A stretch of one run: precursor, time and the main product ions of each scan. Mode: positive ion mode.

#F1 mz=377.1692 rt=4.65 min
- 258.1057 100
- 215.0268 60
- 295.0909 57
- 197.0147 40
- 179.0030 24
- 105.0336 24
- 313.1016 24
- 197.0883 19
- 191.0618 17
- 149.0611 16

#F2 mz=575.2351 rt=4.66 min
- 337.1113 100
- 261.1147 61
- 338.1152 21
- 262.1182 8

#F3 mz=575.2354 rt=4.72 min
- 337.1114 100
- 261.1150 68
- 338.1150 22
- 262.1176 11

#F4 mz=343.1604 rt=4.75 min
- 163.0789 100
- 105.0353 98
- 164.0815 12
- 109.1031 6
- 237.1049 6
- 197.0195 6
- 135.0832 5
- 179.0063 5
- 149.0645 5
- 106.0377 5

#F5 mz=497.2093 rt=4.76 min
- 261.1153 100
- 259.1002 18
- 497.2126 12
- 262.1178 10
- 437.1826 8
- 377.1630 6
- 175.1165 5
- 317.1423 4
- 495.3015 3

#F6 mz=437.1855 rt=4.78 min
- 435.1710 100
- 435.2800 20
- 235.1378 16
- 377.1656 13
- 437.1823 11
- 435.2466 10
- 175.1162 9
- 378.1658 5
- 133.1027 4
- 236.1399 4

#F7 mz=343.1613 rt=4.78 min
- 105.0349 100
- 163.0781 88
- 164.0803 13
- 149.0635 9
- 215.0297 9
- 93.0699 7
- 123.0821 6
- 177.0946 6
- 197.0519 6

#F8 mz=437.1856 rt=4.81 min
- 435.1714 100
- 435.2804 53
- 435.2461 28
- 246.1480 17
- 377.1624 17
- 125.0984 14
- 175.1157 14
- 227.1281 12
- 245.1432 12
- 437.1886 11

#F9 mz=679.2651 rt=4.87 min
- 365.1432 100
- 337.1104 48
- 366.1464 23
- 471.2010 17
- 338.1136 8
- 367.1476 5
- 472.2041 4
- 339.1083 4

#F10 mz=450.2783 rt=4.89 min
- 227.1318 100
- 245.1428 63
- 125.0983 50
- 189.1163 40
- 415.2419 28
- 171.1059 23
- 228.1371 17
- 397.2299 16
- 97.1040 13
- 416.2433 10

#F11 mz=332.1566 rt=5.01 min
- 149.0628 100
- 105.0353 28
- 150.0660 12

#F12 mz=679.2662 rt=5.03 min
- 365.1443 100
- 337.1114 60
- 366.1468 24
- 338.1164 11
- 351.2212 5
- 365.1990 5
- 367.1467 4
- 353.2357 4
- 339.1221 3

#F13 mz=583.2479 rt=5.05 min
- 583.2479 100
- 523.2271 62
- 463.2050 32
- 201.1320 25
- 524.2238 22
- 337.1108 20
- 581.3725 19
- 403.1757 19
- 267.1620 19
- 143.0896 16

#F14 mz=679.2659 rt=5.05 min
- 365.1447 100
- 337.1115 58
- 366.1467 23
- 338.1145 12
- 351.2242 4
- 367.1820 4

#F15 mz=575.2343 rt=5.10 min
- 337.1121 100
- 261.1156 51
- 365.1455 23
- 338.1170 23
- 366.1472 7
- 262.1179 6
- 233.0835 3

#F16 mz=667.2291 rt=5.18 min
- 353.1075 100
- 337.1118 54
- 354.1109 15
- 338.1149 14
- 622.0386 6
- 351.2162 5
- 353.2058 4

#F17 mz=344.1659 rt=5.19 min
- 240.2384 100
- 105.0358 59
- 163.0776 53
- 241.2412 26
- 164.0813 7
- 149.0600 5
- 215.0250 5
- 107.0844 4
- 183.1769 4
- 133.1037 3

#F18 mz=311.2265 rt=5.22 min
- 149.0631 100
- 105.0358 21
- 215.0294 15
- 165.0963 5
- 179.1108 5

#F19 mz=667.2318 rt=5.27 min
- 337.1124 100
- 353.1078 82
- 609.2657 35
- 227.1476 26
- 354.1106 20
- 338.1142 19
- 549.2435 18
- 287.1695 13
- 610.2667 13
- 351.2244 9

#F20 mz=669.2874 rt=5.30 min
- 669.2884 100
- 609.2684 58
- 549.2437 33
- 227.1505 27
- 610.2692 23
- 337.1127 23
- 489.2178 17
- 353.1078 16
- 409.1725 13
- 550.2462 10

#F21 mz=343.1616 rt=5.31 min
- 105.0351 100
- 163.0791 94
- 164.0816 12
- 106.0376 10
- 240.2389 8
- 159.1182 5

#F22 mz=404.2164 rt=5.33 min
- 121.0673 100
- 105.0720 97
- 93.0715 15
- 111.0476 10
- 129.0549 8
- 106.0764 7
- 122.0713 7
- 119.0545 5
- 105.0470 4
- 175.0492 4

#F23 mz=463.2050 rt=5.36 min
- 463.2021 100
- 347.1200 15
- 461.2981 6
- 149.0634 5
- 461.2347 5
- 135.1206 4
- 415.1584 4

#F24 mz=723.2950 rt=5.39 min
- 409.1721 100
- 410.1750 22
- 337.1131 14
- 338.1186 5
- 335.2273 3
- 411.1781 3

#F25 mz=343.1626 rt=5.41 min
- 105.0354 100
- 163.0775 93
- 164.0825 13
- 106.0373 13
- 151.0032 7
- 119.0863 5
- 149.0640 5

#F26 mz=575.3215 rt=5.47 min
- 337.1131 100
- 261.1157 60
- 227.1330 31
- 365.1439 29
- 338.1173 22
- 387.2105 9
- 573.3553 8
- 366.1470 7
- 262.1165 7
- 189.1199 6

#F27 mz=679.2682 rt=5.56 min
- 365.1447 100
- 337.1140 67
- 366.1468 30
- 338.1160 12
- 385.1949 8
- 677.4651 5
- 677.4198 4
- 367.1882 4
- 367.1613 4
- 365.2350 4

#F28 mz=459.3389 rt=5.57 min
- 459.3396 100
- 457.3246 11

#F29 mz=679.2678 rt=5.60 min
- 365.1454 100
- 337.1134 46
- 366.1495 19
- 338.1150 13
- 385.1948 8
- 677.4035 3

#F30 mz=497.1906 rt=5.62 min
- 497.1894 100
- 381.1041 11
- 261.1143 10
- 233.0813 7
- 133.0920 4
- 277.0794 4
- 285.0717 4
- 495.3113 4
- 337.1094 3
- 495.2156 3

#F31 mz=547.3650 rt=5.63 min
- 337.1122 100
- 338.1171 26
- 545.3621 24
- 233.0826 15
- 387.2473 13
- 125.0986 12
- 171.1071 8
- 245.1449 7
- 189.1152 6
- 369.2354 5

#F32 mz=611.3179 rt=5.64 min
- 611.3163 100
- 423.2107 18
- 437.2260 11
- 424.2082 5
- 337.1127 4
- 227.1313 4
- 197.0843 4
- 211.1010 4
- 438.2282 3
- 401.2221 2

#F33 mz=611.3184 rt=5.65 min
- 611.3191 100
- 423.2113 13
- 437.2249 10
- 609.3326 6
- 211.0992 5
- 197.0829 4
- 125.0995 4
- 177.1199 3
- 133.0895 3
- 399.0957 3

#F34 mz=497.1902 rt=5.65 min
- 497.1892 100
- 381.1020 22
- 233.0847 20
- 261.1165 8
- 382.1096 5
- 234.0908 4
- 133.0895 3
- 89.0583 2
- 149.0634 2

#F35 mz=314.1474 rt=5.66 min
- 149.0632 100
- 105.0360 34
- 150.0658 13
- 106.0397 3
- 95.0515 3

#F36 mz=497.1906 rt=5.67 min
- 497.1897 100
- 233.0850 34
- 381.1042 30
- 382.1097 7
- 234.0894 5
- 261.1159 4
- 305.1069 2
- 157.0900 2
- 277.0781 1
- 495.3258 1

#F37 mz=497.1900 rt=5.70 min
- 497.1900 100
- 233.0838 23
- 381.1015 21
- 277.0745 11
- 129.0544 5
- 261.1142 5
- 382.1076 4
- 375.1455 2
- 215.0287 1
- 305.1044 1

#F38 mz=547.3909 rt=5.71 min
- 547.3902 100
- 337.1142 95
- 338.1165 31
- 545.3651 27
- 233.0851 18
- 339.1187 7
- 153.0930 5
- 171.1042 4
- 189.1151 3
- 371.2169 3

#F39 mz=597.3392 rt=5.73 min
- 597.3398 100
- 595.3560 28
- 409.2297 17
- 437.2224 10
- 410.2365 7
- 227.1313 6
- 407.0623 4
- 211.1006 4
- 438.2299 4
- 338.1186 3

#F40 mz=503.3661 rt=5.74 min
- 503.3653 100
- 501.3568 24
- 317.1799 11
- 399.1635 8
- 261.1158 7
- 501.2935 6
- 155.1134 5
- 501.2570 4
- 415.2271 4
- 493.3213 4

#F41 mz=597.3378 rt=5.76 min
- 597.3386 100
- 595.3581 52
- 409.2282 21
- 437.2233 10
- 227.1345 9
- 410.2331 8
- 189.1197 7
- 211.1008 7
- 594.3536 6
- 387.2476 5

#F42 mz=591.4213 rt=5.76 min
- 591.4219 100
- 589.4052 28
- 337.1118 22
- 227.1337 14
- 589.3239 9
- 387.2500 9
- 245.1443 7
- 415.2358 6
- 351.2169 5
- 381.1431 5

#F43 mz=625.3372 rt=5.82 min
- 622.0442 100
- 625.3352 32
- 623.0472 26
- 540.0204 12
- 437.2245 8
- 478.0028 5
- 558.0295 4

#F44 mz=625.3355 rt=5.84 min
- 622.0442 100
- 623.0474 26
- 625.3345 18
- 540.0201 12
- 478.0024 5
- 558.0283 5
- 437.2270 5
- 476.0060 4

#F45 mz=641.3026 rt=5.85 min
- 641.2998 100
- 453.1929 75
- 227.1331 58
- 471.2032 46
- 263.0873 24
- 454.1938 18
- 639.3508 16
- 472.2056 14
- 415.1685 9
- 228.1371 9

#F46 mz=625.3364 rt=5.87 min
- 622.0439 100
- 623.0469 26
- 540.0182 10
- 625.3355 7
- 477.9983 5
- 558.0315 4

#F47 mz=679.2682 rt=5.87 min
- 365.1456 100
- 337.1132 47
- 366.1477 20
- 338.1146 7
- 677.4575 7
- 227.1343 5
- 367.2154 4
- 677.3816 4
- 367.1554 3

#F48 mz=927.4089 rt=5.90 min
- 927.4076 100
- 867.3862 23
- 868.3909 10
- 807.3641 7
- 747.3374 4
- 365.2207 4
- 437.2056 3
- 687.3201 3
- 808.3725 3
- 869.3938 3

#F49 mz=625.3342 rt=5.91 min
- 622.0438 100
- 623.0463 27
- 540.0204 11
- 625.3325 6
- 478.0015 6
- 558.0275 5

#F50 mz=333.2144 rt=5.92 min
- 149.0634 100
- 105.0355 32
- 150.0667 12
- 333.2141 7
- 215.0273 6
- 229.0837 4
- 285.1098 3
- 106.0401 3

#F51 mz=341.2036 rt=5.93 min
- 163.0798 100
- 105.0355 71
- 341.2023 10
- 197.0159 8
- 95.0484 5
- 95.0864 5

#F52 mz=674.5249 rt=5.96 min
- 365.1466 100
- 337.1133 47
- 366.1508 8
- 363.1343 7
- 163.0787 6
- 338.1195 6
- 369.2080 5
- 335.2282 5
- 89.0615 5
- 227.1335 4

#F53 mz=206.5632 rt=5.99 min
- 105.0365 100
- 197.0184 79
- 179.0060 41
- 160.9956 19
- 150.9891 15
- 95.0490 14
- 77.0396 11
- 106.0391 7
- 168.9982 7
- 198.0205 6

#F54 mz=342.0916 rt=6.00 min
- 105.0359 100
- 149.0637 69
- 283.0341 23
- 239.0070 23
- 150.9880 20
- 212.9900 18
- 168.9993 12
- 195.0153 12
- 106.0399 9
- 150.0677 7

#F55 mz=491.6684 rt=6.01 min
- 334.1053 100
- 149.0635 52
- 105.0358 30
- 475.1194 28
- 335.1082 13
- 371.0900 11
- 215.0284 10
- 389.1017 8
- 476.1225 8
- 285.0724 8

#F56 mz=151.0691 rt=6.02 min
- 105.0380 100
- 95.0509 34
- 77.0397 22
- 149.0634 18
- 106.0409 16
- 96.0542 4

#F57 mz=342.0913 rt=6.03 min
- 105.0357 100
- 149.0637 76
- 283.0338 23
- 150.9879 22
- 239.0076 18
- 212.9902 16
- 195.0149 10
- 163.0799 10
- 168.9993 9
- 106.0401 8

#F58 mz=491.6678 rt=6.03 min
- 334.1050 100
- 149.0633 52
- 105.0358 31
- 475.1190 27
- 335.1075 13
- 371.0899 12
- 215.0287 9
- 389.1007 9
- 285.0716 8
- 476.1223 8

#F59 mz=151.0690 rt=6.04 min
- 105.0378 100
- 95.0509 33
- 77.0400 20
- 149.0633 19
- 106.0403 15
- 96.0542 4

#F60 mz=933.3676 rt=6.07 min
- 619.2413 100
- 620.2447 35
- 637.2515 11
- 621.2424 10
- 469.0611 9
- 669.3491 8
- 373.2363 4
- 638.2570 3

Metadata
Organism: Homo sapiens
MS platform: maXis
Preparation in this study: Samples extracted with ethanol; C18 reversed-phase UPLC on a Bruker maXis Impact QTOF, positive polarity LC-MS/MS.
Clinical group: healthy late preterm infant
Method: C18 RP-UPLC maXis Impact positive mode
Material: skin swab
